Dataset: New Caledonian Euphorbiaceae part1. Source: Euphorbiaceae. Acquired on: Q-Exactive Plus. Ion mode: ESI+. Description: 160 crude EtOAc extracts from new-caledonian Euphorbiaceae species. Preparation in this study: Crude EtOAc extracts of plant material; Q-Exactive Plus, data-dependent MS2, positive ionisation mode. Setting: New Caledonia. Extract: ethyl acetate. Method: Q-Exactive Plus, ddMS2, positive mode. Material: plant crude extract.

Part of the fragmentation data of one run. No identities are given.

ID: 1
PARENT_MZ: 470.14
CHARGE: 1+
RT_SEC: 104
mz	abundance
470.135	427
337.089	156
318.088	183
317.084	999
229.067	87
185.042	78
175.036	186
114.091	166
63.888	104
63.885	103

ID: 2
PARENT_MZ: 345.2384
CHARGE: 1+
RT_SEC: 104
mz	abundance
327.228	232
245.186	170
229.162	44
228.159	639
227.175	89
132.102	172
114.092	999
96.081	62
63.909	98

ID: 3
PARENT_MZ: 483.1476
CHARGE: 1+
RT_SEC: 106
mz	abundance
483.147	999
451.118	88
337.089	432
332.102	77
331.100	854
185.042	117
175.037	314
114.091	44
85.029	36

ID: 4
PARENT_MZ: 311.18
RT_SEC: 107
mz	abundance
311.182	999
295.098	40
114.092	29
108.887	31

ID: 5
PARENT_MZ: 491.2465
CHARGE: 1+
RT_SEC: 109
mz	abundance
491.246	999
331.172	28
328.143	30
327.141	412
187.094	111

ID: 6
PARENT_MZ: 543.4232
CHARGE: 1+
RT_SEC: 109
mz	abundance
470.367	62
406.208	48
244.202	92
237.786	51
228.159	90
227.175	121
209.164	61
114.091	999

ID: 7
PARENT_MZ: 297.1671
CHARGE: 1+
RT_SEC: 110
mz	abundance
297.167	999
279.156	13
197.152	16
193.969	13
192.962	25
142.995	13
140.174	13
114.091	15
69.022	11
52.984	11

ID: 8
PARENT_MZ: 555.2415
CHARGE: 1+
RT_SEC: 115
mz	abundance
555.241	999
431.153	25
410.183	24
409.184	184
356.764	11
349.111	86
347.093	15
98.871	10

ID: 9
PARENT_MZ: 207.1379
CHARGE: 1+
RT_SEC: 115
mz	abundance
207.138	440
189.127	296
184.969	364
149.096	508
147.117	442
137.096	999
123.117	383
119.086	374
109.065	423
85.029	549

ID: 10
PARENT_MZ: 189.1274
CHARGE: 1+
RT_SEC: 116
mz	abundance
189.127	999
174.104	130
171.117	615
159.117	141
156.093	274
147.117	257
147.080	238
145.101	193
133.101	126
119.086	218

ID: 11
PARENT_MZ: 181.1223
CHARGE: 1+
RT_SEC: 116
mz	abundance
181.122	281
163.112	999
145.101	71
125.060	575
121.101	88
97.065	77
95.049	78
84.960	82
83.050	195
57.071	189

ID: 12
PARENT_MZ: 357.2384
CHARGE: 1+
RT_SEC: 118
mz	abundance
245.185	71
228.159	214
227.175	73
208.133	213
190.122	72
132.102	96
114.091	999
113.060	146
96.081	103
85.065	251

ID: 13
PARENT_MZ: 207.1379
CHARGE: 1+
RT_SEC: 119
mz	abundance
207.138	262
189.127	272
161.132	298
149.096	484
147.117	231
123.080	933
121.101	213
119.086	312
107.086	252
95.086	999

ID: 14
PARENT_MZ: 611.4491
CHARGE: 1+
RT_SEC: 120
mz	abundance
357.286	88
341.242	95
340.260	117
339.275	66
322.248	76
244.203	84
228.159	172
227.175	223
209.165	101
114.092	999

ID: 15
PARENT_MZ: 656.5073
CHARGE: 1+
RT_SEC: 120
mz	abundance
641.307	52
357.286	194
341.244	164
340.259	91
339.277	71
322.249	52
228.159	183
227.176	292
226.190	74
114.091	999

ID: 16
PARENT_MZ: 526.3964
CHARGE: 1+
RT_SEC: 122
mz	abundance
357.286	68
341.242	79
340.259	80
322.248	49
244.202	82
228.159	167
227.175	219
226.191	60
209.165	79
114.092	999

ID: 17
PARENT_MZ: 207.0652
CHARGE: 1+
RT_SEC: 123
mz	abundance
207.065	337
192.042	386
184.969	314
175.039	919
149.096	154
147.044	969
123.081	165
119.049	999
95.086	179
91.055	359

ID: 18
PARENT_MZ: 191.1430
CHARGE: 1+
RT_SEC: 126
mz	abundance
191.143	620
173.132	566
149.132	182
145.101	161
133.101	999
131.085	301
121.101	158
107.086	224
105.070	168
61.011	125

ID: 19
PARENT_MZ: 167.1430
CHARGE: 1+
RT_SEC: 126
mz	abundance
167.143	640
157.011	350
149.096	423
134.920	319
121.101	323
111.081	430
107.086	651
83.086	601
83.050	999
55.055	905

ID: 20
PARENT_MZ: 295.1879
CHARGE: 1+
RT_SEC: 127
mz	abundance
295.187	999
234.989	161
225.884	23
218.868	35
213.885	25
195.875	26
178.022	19

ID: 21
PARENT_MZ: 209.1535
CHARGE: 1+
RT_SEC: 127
mz	abundance
167.143	665
151.112	310
125.096	156
123.117	139
109.101	271
109.065	195
107.086	188
83.086	416
83.050	999
55.055	477

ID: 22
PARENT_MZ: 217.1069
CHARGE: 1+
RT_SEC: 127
mz	abundance
217.107	220
173.081	420
155.070	999
129.055	110
127.075	73
111.044	610
101.060	153
89.060	95
83.050	185
55.055	102

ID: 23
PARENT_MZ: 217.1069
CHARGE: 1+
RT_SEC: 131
mz	abundance
217.106	257
173.081	431
157.011	374
155.070	999
129.055	100
111.044	565
101.060	147
89.060	100
83.050	156
55.055	127

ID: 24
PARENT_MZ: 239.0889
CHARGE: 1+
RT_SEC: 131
mz	abundance
239.089	999
215.921	46
179.070	46
89.060	154
81.070	39
71.050	40
55.935	41

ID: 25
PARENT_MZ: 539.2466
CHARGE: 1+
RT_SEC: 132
mz	abundance
539.246	999
394.190	23
393.188	153
349.110	67
347.094	20
291.144	7

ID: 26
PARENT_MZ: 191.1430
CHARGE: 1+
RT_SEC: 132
mz	abundance
191.143	379
173.132	248
149.132	192
137.096	192
133.101	999
121.101	173
109.101	109
107.086	290
81.070	126
69.034	151

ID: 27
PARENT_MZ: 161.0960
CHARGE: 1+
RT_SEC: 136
mz	abundance
161.096	380
134.104	71
133.101	999
131.086	53
119.086	60
105.070	424
91.055	109

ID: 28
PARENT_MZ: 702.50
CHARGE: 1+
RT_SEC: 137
mz	abundance
702.497	999
64.246	15

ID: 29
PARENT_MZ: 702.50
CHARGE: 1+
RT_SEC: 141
mz	abundance
702.496	938
701.493	999

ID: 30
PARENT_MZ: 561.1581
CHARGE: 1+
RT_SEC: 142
mz	abundance
561.158	142
517.167	56
453.099	103
335.095	562
321.058	108
317.084	999
267.062	50
249.052	351
176.007	44
91.055	65

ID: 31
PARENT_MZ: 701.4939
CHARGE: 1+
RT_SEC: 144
mz	abundance
701.494	999
297.036	5
266.242	5
258.833	5
221.178	5
50.026	5

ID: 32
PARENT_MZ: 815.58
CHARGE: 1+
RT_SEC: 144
mz	abundance
815.581	999
814.577	936

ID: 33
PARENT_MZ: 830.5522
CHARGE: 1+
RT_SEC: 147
mz	abundance
830.551	999
151.076	6
63.988	107

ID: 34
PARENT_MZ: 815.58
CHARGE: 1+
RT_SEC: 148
mz	abundance
815.580	999
713.791	6
602.429	6
124.137	6
64.054	7
64.052	26
64.048	47
64.023	5

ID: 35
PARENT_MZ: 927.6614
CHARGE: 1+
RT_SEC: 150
mz	abundance
927.661	999

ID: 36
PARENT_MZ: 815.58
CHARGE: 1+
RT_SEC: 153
mz	abundance
815.580	999
64.072	62

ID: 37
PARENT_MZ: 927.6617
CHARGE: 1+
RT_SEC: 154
mz	abundance
927.661	999

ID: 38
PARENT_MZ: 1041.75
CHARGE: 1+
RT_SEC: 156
mz	abundance
1041.748	999
1040.746	857

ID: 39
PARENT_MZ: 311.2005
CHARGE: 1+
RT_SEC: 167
mz	abundance
311.200	899
293.189	999
251.178	490
250.171	670
249.163	749
235.147	831
223.147	854
209.132	539
157.101	924
81.070	454

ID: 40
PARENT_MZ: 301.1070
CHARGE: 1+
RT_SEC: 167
mz	abundance
241.086	129
179.034	75
161.023	56
155.034	206
151.039	45
137.023	66
132.053	63
131.049	999
111.044	48
103.055	68

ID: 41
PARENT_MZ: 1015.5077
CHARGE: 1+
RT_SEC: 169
mz	abundance
1015.507	999
997.510	17
853.451	16
752.379	16
490.198	19
489.193	373

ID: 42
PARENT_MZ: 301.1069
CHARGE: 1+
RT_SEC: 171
mz	abundance
241.085	171
237.091	51
179.034	57
171.080	45
161.023	51
155.034	268
137.023	113
132.053	52
131.049	999
103.055	65

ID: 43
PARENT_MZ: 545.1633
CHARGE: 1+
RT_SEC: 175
mz	abundance
545.162	721
413.120	96
362.267	52
317.084	999
251.067	197
229.068	66
185.041	52
145.035	53
114.091	89
112.880	54

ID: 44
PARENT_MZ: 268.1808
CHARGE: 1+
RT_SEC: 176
mz	abundance
268.180	147
195.091	470
175.123	123
74.097	999

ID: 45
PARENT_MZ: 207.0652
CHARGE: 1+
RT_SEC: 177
mz	abundance
207.065	231
192.042	142
184.969	338
179.070	147
175.039	868
157.039	123
147.044	934
119.049	999
91.055	342
64.039	169

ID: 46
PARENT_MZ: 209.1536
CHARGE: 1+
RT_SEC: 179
mz	abundance
209.153	142
203.938	340
191.143	405
185.927	109
173.132	129
151.111	356
135.080	258
123.081	124
109.101	142
109.065	999

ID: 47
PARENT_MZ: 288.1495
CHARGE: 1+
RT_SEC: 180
mz	abundance
288.149	658
196.095	84
195.092	999
94.065	103

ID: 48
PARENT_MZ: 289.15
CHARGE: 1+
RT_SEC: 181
mz	abundance
289.152	242
196.095	234
195.092	999
94.065	109

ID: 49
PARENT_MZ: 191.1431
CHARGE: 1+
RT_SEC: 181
mz	abundance
191.143	999
173.132	604
149.132	183
135.080	752
133.101	358
131.085	373
121.101	327
109.101	956
109.065	224
107.086	426

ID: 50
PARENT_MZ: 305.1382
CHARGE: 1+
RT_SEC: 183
mz	abundance
175.075	369
139.039	46
133.065	116
106.073	50
105.070	999
97.029	52
95.049	123
91.054	116
67.055	59

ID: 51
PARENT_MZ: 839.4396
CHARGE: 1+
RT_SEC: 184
mz	abundance
839.439	999
821.426	12
761.280	7
641.422	8
549.304	39
313.154	7
313.125	141
287.111	37
145.910	7

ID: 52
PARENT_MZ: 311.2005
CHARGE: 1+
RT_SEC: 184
mz	abundance
311.201	704
293.190	789
250.171	747
249.163	613
235.148	587
223.148	999
209.132	579
157.101	524
81.070	582
63.896	537

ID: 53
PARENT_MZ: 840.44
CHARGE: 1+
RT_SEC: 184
mz	abundance
840.443	999
821.427	24
753.129	18
735.963	17
550.308	18
549.301	86
327.856	19
314.129	36
313.126	249
287.111	83

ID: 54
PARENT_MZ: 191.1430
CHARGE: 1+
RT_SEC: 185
mz	abundance
191.143	999
173.132	388
135.080	186
133.101	179
131.086	142
121.101	167
109.101	158
107.086	234
105.963	157
95.086	175

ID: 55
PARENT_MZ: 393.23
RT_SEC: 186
mz	abundance
393.224	999
376.218	43
375.214	366
375.170	21
150.027	67
149.023	160
114.092	62

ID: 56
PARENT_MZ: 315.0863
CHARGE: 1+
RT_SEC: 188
mz	abundance
255.066	48
253.085	91
223.076	95
215.070	229
187.076	81
173.059	50
157.065	53
131.049	999
117.070	49
103.054	112

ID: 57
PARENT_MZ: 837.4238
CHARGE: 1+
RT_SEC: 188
mz	abundance
837.424	999
313.125	233
287.109	41
272.875	26
256.775	24
194.123	30
61.957	25

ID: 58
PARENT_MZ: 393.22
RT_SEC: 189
mz	abundance
393.224	999
376.218	39
375.214	324
150.027	109
149.023	157
131.085	14
114.092	64
71.086	13
57.070	14

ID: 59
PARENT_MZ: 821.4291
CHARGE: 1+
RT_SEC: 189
mz	abundance
821.428	999
576.171	18
531.292	16
521.959	16
313.125	221
310.693	13
287.111	69
128.119	14
63.900	143
63.896	54

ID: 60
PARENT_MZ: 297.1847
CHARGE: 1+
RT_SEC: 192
mz	abundance
297.186	999
279.175	491
253.159	337
235.148	401
211.148	268
209.132	415
197.133	295
183.117	300
169.101	273
159.116	254
